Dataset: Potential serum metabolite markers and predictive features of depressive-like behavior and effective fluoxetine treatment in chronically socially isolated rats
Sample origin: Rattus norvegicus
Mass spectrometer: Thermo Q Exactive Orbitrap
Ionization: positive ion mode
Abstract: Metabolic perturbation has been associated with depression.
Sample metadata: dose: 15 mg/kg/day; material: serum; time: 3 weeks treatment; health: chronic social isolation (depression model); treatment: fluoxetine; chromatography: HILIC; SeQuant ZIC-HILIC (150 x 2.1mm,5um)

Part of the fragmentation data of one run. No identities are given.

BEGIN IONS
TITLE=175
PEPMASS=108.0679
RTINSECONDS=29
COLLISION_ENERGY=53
58.0915 100
59.3562 73
62.3355 91
END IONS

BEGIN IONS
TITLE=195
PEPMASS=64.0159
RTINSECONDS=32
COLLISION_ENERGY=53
54.5105 79
56.9281 100
END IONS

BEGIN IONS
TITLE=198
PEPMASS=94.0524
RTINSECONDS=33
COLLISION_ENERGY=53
50.1018 56
51.6736 58
52.5964 56
52.8632 57
54.0343 100
78.0618 59
85.1845 71
END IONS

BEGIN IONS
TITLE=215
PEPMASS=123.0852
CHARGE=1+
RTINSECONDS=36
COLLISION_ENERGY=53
53.9269 9
68.0578 11
74.0664 10
80.0496 17
91.9499 14
95.0608 17
123.0857 100
END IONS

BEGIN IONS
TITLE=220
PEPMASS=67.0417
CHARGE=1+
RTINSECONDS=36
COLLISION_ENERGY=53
56.5620 100
62.0129 87
END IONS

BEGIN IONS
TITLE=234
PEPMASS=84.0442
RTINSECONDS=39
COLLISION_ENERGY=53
56.0499 19
84.0446 100
END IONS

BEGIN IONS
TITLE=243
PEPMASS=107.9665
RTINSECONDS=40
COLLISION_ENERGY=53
63.7629 76
79.6256 84
82.4072 100
99.4448 99
END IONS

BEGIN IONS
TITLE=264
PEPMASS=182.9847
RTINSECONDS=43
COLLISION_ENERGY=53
53.0389 35
67.0545 100
69.0336 48
71.0497 40
91.0545 37
95.0496 83
97.0289 47
109.1022 30
154.0627 45
END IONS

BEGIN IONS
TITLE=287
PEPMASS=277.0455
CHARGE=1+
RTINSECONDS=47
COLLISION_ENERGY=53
62.8840 65
88.0498 82
145.8374 85
257.8404 74
271.1303 100
END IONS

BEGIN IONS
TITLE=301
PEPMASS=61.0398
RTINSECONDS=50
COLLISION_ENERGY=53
61.0401 100
END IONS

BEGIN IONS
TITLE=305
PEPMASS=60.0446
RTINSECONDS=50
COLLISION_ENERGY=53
52.7130 1
52.9226 1
53.6057 1
60.0448 100
END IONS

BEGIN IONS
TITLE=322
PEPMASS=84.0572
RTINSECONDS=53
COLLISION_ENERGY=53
56.0500 100
61.5962 33
65.6842 42
82.4479 44
END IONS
